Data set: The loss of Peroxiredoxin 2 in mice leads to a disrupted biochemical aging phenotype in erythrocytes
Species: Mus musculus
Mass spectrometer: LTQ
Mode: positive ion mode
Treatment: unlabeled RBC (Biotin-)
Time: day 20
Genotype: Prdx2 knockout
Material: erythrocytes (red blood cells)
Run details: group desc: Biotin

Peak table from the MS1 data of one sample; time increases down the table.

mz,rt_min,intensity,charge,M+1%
179.0,0.53,1.9e4,-,-
138.1,0.53,1.9e4,-,-
287.0,0.53,8.3e3,-,-
286.2,0.53,7.4e3,-,-
164.9,0.54,5.9e4,-,-
152.1,0.54,5.5e4,-,-
234.1,0.54,4.1e4,-,-
150.2,0.54,3.3e4,-,-
299.2,0.54,1.4e4,-,-
164.2,0.55,2.7e4,-,-
370.3,0.55,1.1e4,-,-
139.0,0.55,3.5e4,-,-
136.2,0.55,1.8e4,-,-
120.1,0.55,1.3e4,-,-
104.4,0.55,1.1e4,-,-
132.2,0.55,8.9e3,-,-
373.0,0.55,6.8e3,-,-
264.0,0.55,6.8e3,-,-
231.0,0.56,9.8e3,-,-
161.0,0.57,1.3e4,-,-
278.2,0.57,8.5e3,-,-
285.1,0.57,7.0e3,-,-
273.2,0.57,6.9e3,-,-
239.1,0.58,1.6e4,-,-
305.0,0.58,1.4e4,-,-
456.7,0.58,1.3e4,-,-
592.6,0.58,8.6e3,-,-
372.8,0.59,1.5e4,-,-
237.0,0.59,1.3e4,-,-
289.0,0.59,1.1e4,-,-
388.8,0.59,1.1e4,1,25
346.6,0.59,9.4e3,-,-
524.6,0.59,8.9e3,-,-
404.8,0.59,8.8e3,-,-
292.1,0.59,8.0e3,-,-
140.1,0.59,7.6e3,-,-
255.1,0.59,2.1e4,-,-
195.1,0.59,1.7e4,-,-
750.4,0.59,1.7e4,-,-
734.5,0.59,1.1e4,-,-
312.0,0.59,8.6e3,-,-
223.1,0.60,3.2e4,-,-
480.8,0.60,3.1e4,-,-
173.1,0.60,2.9e4,-,-
155.1,0.60,2.9e4,-,-
446.7,0.60,2.4e4,-,-
433.2,0.60,1.4e4,-,-
442.0,0.60,6.7e3,-,-
159.0,0.61,6.8e4,-,-
298.2,0.61,5.3e4,-,-
598.6,0.61,3.3e4,-,-
699.7,0.61,1.7e4,-,-
327.9,0.61,1.4e4,-,-
783.7,0.61,1.2e4,-,-
920.4,0.61,8.4e3,-,-
650.1,0.61,8.2e3,-,-
530.7,0.61,4.3e4,-,-
766.5,0.61,3.6e4,1,28
245.1,0.61,2.0e4,-,-
460.5,0.61,1.9e4,-,-
479.9,0.61,1.8e4,-,-
750.6,0.61,1.8e4,-,-
818.5,0.61,1.3e4,-,-
799.4,0.61,1.3e4,-,-
566.7,0.61,1.2e4,-,-
462.7,0.62,6.0e4,1,21
109.0,0.62,5.7e4,-,-
480.6,0.62,4.1e4,-,-
850.4,0.62,2.8e4,1,38
328.1,0.62,2.7e4,-,-
611.5,0.62,7.3e3,-,-
614.6,0.63,5.4e4,-,-
764.4,0.63,2.8e4,-,-
884.3,0.63,2.7e4,-,-
417.3,0.63,2.2e4,-,-
700.6,0.63,2.0e4,-,-
916.6,0.63,1.7e4,-,-
544.6,0.63,1.7e4,-,-
914.3,0.63,1.5e4,-,-
986.5,0.63,1.1e4,-,-
596.5,0.63,6.7e4,1,37
512.6,0.63,6.5e4,1,17
360.8,0.63,6.3e4,-,-
292.8,0.63,6.1e4,-,-
782.4,0.63,5.6e4,-,-
882.4,0.63,4.0e4,1,62
444.7,0.63,4.0e4,-,-
716.5,0.63,3.9e4,1,19
832.3,0.63,3.7e4,-,-
612.5,0.63,3.7e4,-,-
816.4,0.63,3.6e4,1,52
762.3,0.63,3.5e4,-,-
834.4,0.63,3.1e4,1,20
966.4,0.63,2.1e4,-,-
800.4,0.63,2.1e4,-,-
918.4,0.63,2.0e4,-,-
362.8,0.63,2.0e4,-,-
689.7,0.63,1.8e4,1,44
616.6,0.63,1.8e4,-,-
628.6,0.63,1.5e4,-,-
902.4,0.63,1.5e4,-,-
867.5,0.63,1.5e4,-,-
655.5,0.63,1.4e4,-,-
621.3,0.63,1.4e4,-,-
740.2,0.63,1.4e4,-,-
822.9,0.63,1.2e4,-,-
841.5,0.63,1.2e4,-,-
786.6,0.63,1.1e4,-,-
774.5,0.63,1.0e4,-,-
890.6,0.63,1.0e4,1,68
860.5,0.63,9.0e3,-,-
733.3,0.63,8.7e3,-,-
741.6,0.63,7.8e3,-,-
698.5,0.64,6.8e4,1,23
648.5,0.64,6.1e4,1,17
664.5,0.64,6.1e4,1,30
211.1,0.64,5.6e4,-,-
680.4,0.64,5.5e4,-,-
748.4,0.64,5.3e4,-,-
564.6,0.64,4.8e4,1,20
295.0,0.64,4.7e4,-,-
830.3,0.64,4.5e4,-,-
610.5,0.64,4.5e4,-,-
528.6,0.64,4.3e4,1,25
458.6,0.64,4.1e4,-,-
682.5,0.64,4.0e4,-,-
328.8,0.64,3.8e4,-,-
632.5,0.64,3.7e4,1,21
376.6,0.64,3.6e4,-,-
694.4,0.64,3.6e4,-,-
696.5,0.64,3.2e4,1,65
784.5,0.64,2.9e4,-,-
666.5,0.64,2.6e4,-,-
378.7,0.64,2.6e4,-,-
396.8,0.64,2.3e4,-,-
542.6,0.64,2.3e4,1,41
443.9,0.64,2.0e4,-,-
842.0,0.64,1.9e4,1,51
781.6,0.64,1.9e4,-,-
738.5,0.64,1.8e4,-,-
229.2,0.64,1.8e4,-,-
756.5,0.64,1.7e4,1,39
950.2,0.64,1.7e4,-,-
639.5,0.64,1.6e4,-,-
791.8,0.64,1.6e4,-,-
654.5,0.64,1.6e4,-,-
806.5,0.64,1.5e4,-,-
823.6,0.64,1.5e4,-,-
720.4,0.64,1.4e4,-,-
571.5,0.64,1.4e4,-,-
705.4,0.64,1.4e4,-,-
464.7,0.64,1.3e4,-,-
638.6,0.64,1.3e4,-,-
605.0,0.64,1.3e4,-,-
626.4,0.64,1.2e4,-,-
430.7,0.64,1.2e4,-,-
498.7,0.64,1.2e4,1,43
984.3,0.64,1.1e4,-,-
773.5,0.64,1.0e4,-,-
933.4,0.64,1.0e4,-,-
687.8,0.64,1.0e4,-,-
802.4,0.64,1.0e4,-,-
676.4,0.64,9.9e3,-,-
668.6,0.64,9.9e3,-,-
588.3,0.64,9.8e3,-,-
872.3,0.64,9.6e3,-,-
847.7,0.64,9.5e3,-,-
754.4,0.64,8.7e3,-,-
936.4,0.64,7.6e3,-,-
620.3,0.64,7.5e3,-,-
586.5,0.65,3.2e4,-,-
715.8,0.65,2.9e4,-,-
432.8,0.65,2.8e4,1,27
670.3,0.65,2.8e4,-,-
296.9,0.65,2.8e4,-,-
768.5,0.65,2.6e4,-,-
765.8,0.65,2.5e4,-,-
846.2,0.65,2.3e4,-,-
514.7,0.65,2.2e4,-,-
541.9,0.65,1.9e4,-,-
724.5,0.65,1.9e4,1,63
636.1,0.65,1.9e4,-,-
706.1,0.65,1.8e4,-,-
657.6,0.65,1.8e4,1,44
599.8,0.65,1.8e4,1,60
852.5,0.65,1.7e4,-,-
615.5,0.65,1.7e4,-,-
704.5,0.65,1.6e4,-,-
623.6,0.65,1.6e4,-,-
672.6,0.65,1.6e4,-,-
701.6,0.65,1.6e4,-,-
590.1,0.65,1.5e4,1,28
636.9,0.65,1.5e4,-,-
605.7,0.65,1.5e4,1,63
788.5,0.65,1.5e4,1,75
536.6,0.65,1.4e4,-,-
684.6,0.65,1.4e4,-,-
640.4,0.65,1.4e4,-,-
502.6,0.65,1.4e4,-,-
380.8,0.65,1.4e4,-,-
256.9,0.65,1.3e4,-,-
778.4,0.65,1.3e4,-,-
584.6,0.65,1.3e4,-,-
625.6,0.65,1.2e4,-,-
516.8,0.65,1.2e4,-,-
641.3,0.65,1.2e4,1,51
589.2,0.65,1.1e4,-,-
685.7,0.65,1.1e4,-,-
826.3,0.65,1.1e4,-,-
637.8,0.65,1.1e4,-,-
863.7,0.65,9.6e3,1,67
540.6,0.65,9.6e3,-,-
602.6,0.65,9.2e3,1,48
532.7,0.65,8.8e3,-,-
556.7,0.65,8.1e3,-,-
508.7,0.65,7.7e3,-,-
820.5,0.65,7.6e3,-,-
448.7,0.65,7.3e3,-,-
751.6,0.65,6.9e3,-,-
246.2,0.65,5.8e4,-,-
197.1,0.65,5.5e4,-,-
399.1,0.65,5.0e4,-,-
128.1,0.65,4.1e4,-,-
252.2,0.65,3.4e4,-,-
136.1,0.65,3.2e4,-,-
500.8,0.65,2.9e4,-,-
400.8,0.65,2.7e4,-,-
144.1,0.65,2.4e4,-,-
265.0,0.65,2.4e4,-,-
568.5,0.65,2.2e4,1,49
249.0,0.65,2.0e4,-,-
302.0,0.65,1.7e4,-,-
161.2,0.65,1.7e4,-,-
301.1,0.65,1.6e4,-,-
334.9,0.65,1.5e4,-,-
178.1,0.65,1.4e4,-,-
418.5,0.65,1.4e4,-,-
317.0,0.65,1.2e4,-,-
537.8,0.65,1.2e4,-,-
238.2,0.65,1.2e4,-,-
337.0,0.65,1.2e4,-,-
222.0,0.65,1.1e4,-,-
318.1,0.65,1.1e4,-,-
293.9,0.65,1.1e4,-,-
545.5,0.65,1.1e4,-,-
372.0,0.65,1.1e4,-,-
304.0,0.65,1.1e4,-,-
241.1,0.65,1.0e4,-,-
708.9,0.65,1.0e4,-,-
570.6,0.65,9.8e3,-,-
455.0,0.65,9.6e3,-,-
406.9,0.65,9.3e3,-,-
524.7,0.65,8.6e3,-,-
503.8,0.65,8.6e3,-,-
703.9,0.65,8.3e3,-,-
408.0,0.65,7.9e3,-,-
505.6,0.65,7.8e3,-,-
491.8,0.65,7.5e3,-,-
353.1,0.65,6.9e3,-,-
488.8,0.65,6.7e3,-,-
532.3,0.65,6.7e3,-,-
172.1,0.66,5.9e4,-,-
156.1,0.66,5.2e4,-,-
121.1,0.66,4.6e4,-,-
143.1,0.66,3.7e4,-,-
299.0,0.66,2.6e4,-,-
174.0,0.66,2.4e4,-,-
113.0,0.66,2.4e4,-,-
283.1,0.66,2.1e4,-,-
139.2,0.66,2.0e4,-,-
215.1,0.66,2.0e4,-,-
127.2,0.66,1.8e4,-,-
232.9,0.66,1.8e4,-,-
115.2,0.66,1.7e4,-,-
305.0,0.66,1.5e4,-,-
336.1,0.66,1.4e4,-,-
389.0,0.66,1.3e4,-,-
424.9,0.66,1.2e4,-,-
361.8,0.66,1.1e4,-,-
330.1,0.66,1.0e4,-,-
333.2,0.66,9.1e3,-,-
459.8,0.66,8.7e3,-,-
415.9,0.66,8.2e3,-,-
445.7,0.66,7.9e3,-,-
216.1,0.66,2.5e4,-,-
393.9,0.66,1.1e4,-,-
131.1,0.67,5.0e4,-,-
160.2,0.67,4.3e4,-,-
225.1,0.67,4.2e4,-,-
383.8,0.67,4.0e4,-,-
320.9,0.67,3.0e4,-,-
130.3,0.67,2.6e4,-,-
309.1,0.67,2.4e4,1,35
263.1,0.67,2.2e4,-,-
224.1,0.67,2.1e4,-,-
273.0,0.67,1.3e4,-,-
267.1,0.67,1.1e4,-,-
314.9,0.67,1.0e4,-,-
397.1,0.68,6.6e4,1,22
396.1,0.68,4.6e4,-,-
228.1,0.68,3.7e4,-,-
313.1,0.68,3.2e4,1,29
212.2,0.68,8.3e3,-,-
201.2,0.68,6.7e4,-,-
472.7,0.68,6.4e4,-,-
268.1,0.68,5.1e4,-,-
187.1,0.68,4.3e4,-,-
471.9,0.68,3.1e4,-,-
447.9,0.68,3.1e4,-,-
355.2,0.68,2.9e4,-,-
251.1,0.68,1.9e4,-,-
307.0,0.68,1.8e4,-,-
349.9,0.68,1.4e4,-,-
374.1,0.69,6.1e4,-,-
219.2,0.69,3.4e4,-,-
373.2,0.69,3.2e4,-,-
193.2,0.69,2.4e4,-,-
377.2,0.69,8.6e3,-,-
334.2,0.69,8.5e3,-,-
248.1,0.70,3.8e4,-,-
284.3,0.70,3.2e4,-,-
291.0,0.70,1.5e4,-,-
332.2,0.70,6.9e3,-,-
114.2,0.70,3.2e4,-,-
271.1,0.70,1.0e4,-,-
218.2,0.70,1.0e4,-,-
235.1,0.70,9.4e3,-,-
279.0,0.71,4.3e4,-,-
200.3,0.71,1.9e4,-,-
447.1,0.71,1.6e4,-,-
252.2,0.71,1.1e4,-,-
159.1,0.72,3.5e4,-,-
345.9,0.72,1.8e4,1,16
249.1,0.73,1.2e4,-,-
138.1,0.74,3.1e4,-,-
454.9,0.74,2.6e4,1,12
323.1,0.74,2.5e4,-,-
383.3,0.74,6.7e3,-,-
272.1,0.74,2.4e4,-,-
379.2,0.74,1.3e4,1,22
355.5,0.74,8.8e3,-,-
453.7,0.74,8.7e3,-,-
310.0,0.75,4.4e4,1,26
191.1,0.75,1.2e4,-,-
179.1,0.75,1.2e4,-,-
162.1,0.76,6.3e4,-,-
303.0,0.76,7.8e3,-,-
244.1,0.77,2.2e4,-,-
255.1,0.77,1.4e4,-,-
336.7,0.77,8.3e3,-,-
369.3,0.78,5.0e4,1,37
427.1,0.78,7.7e3,-,-
263.1,0.79,9.9e3,-,-
144.1,0.79,5.3e4,-,-
268.1,0.79,2.9e4,-,-
184.1,0.79,2.6e4,-,-
252.1,0.79,1.8e4,-,-
686.0,0.79,1.7e4,1,27
214.2,0.79,8.4e3,-,-
274.1,0.79,8.1e3,-,-
684.1,0.79,7.2e3,1,53
327.0,0.79,6.7e3,-,-
296.1,0.80,1.1e4,-,-
403.1,0.82,8.0e3,1,28
246.1,0.82,4.8e4,1,19
346.0,0.82,2.6e4,1,31
324.3,0.83,4.1e4,-,-
335.1,0.84,4.7e4,-,-
430.9,0.84,2.8e4,1,17
269.1,0.84,2.5e4,-,-
306.0,0.84,8.2e3,-,-
308.9,0.85,2.6e4,-,-
292.0,0.85,2.3e4,-,-
175.1,0.85,2.2e4,-,-
330.0,0.85,1.9e4,1,34
314.1,0.85,9.5e3,-,-
222.2,0.85,9.4e3,-,-
293.1,0.85,2.0e4,-,-
308.2,0.85,7.8e3,-,-
315.1,0.86,1.1e4,-,-
198.1,0.88,4.1e4,-,-
177.1,0.88,9.2e3,-,-
578.0,0.88,1.1e4,1,24
259.1,0.88,8.0e3,-,-
278.1,0.89,4.5e4,-,-
336.1,0.89,1.0e4,-,-
245.1,0.90,1.4e4,-,-
248.1,0.91,5.0e4,-,-
391.0,0.92,1.5e4,-,-
249.1,0.93,2.4e4,1,26
136.1,0.93,2.0e4,-,-
329.2,0.94,7.6e3,-,-
174.1,0.95,9.9e3,-,-
231.1,0.97,2.9e4,-,-
257.2,0.97,9.3e3,-,-
429.1,0.97,7.3e3,-,-
304.0,0.97,7.2e3,-,-
244.0,0.97,4.8e4,-,-
146.1,0.97,1.3e4,-,-
487.0,0.97,1.2e4,1,15
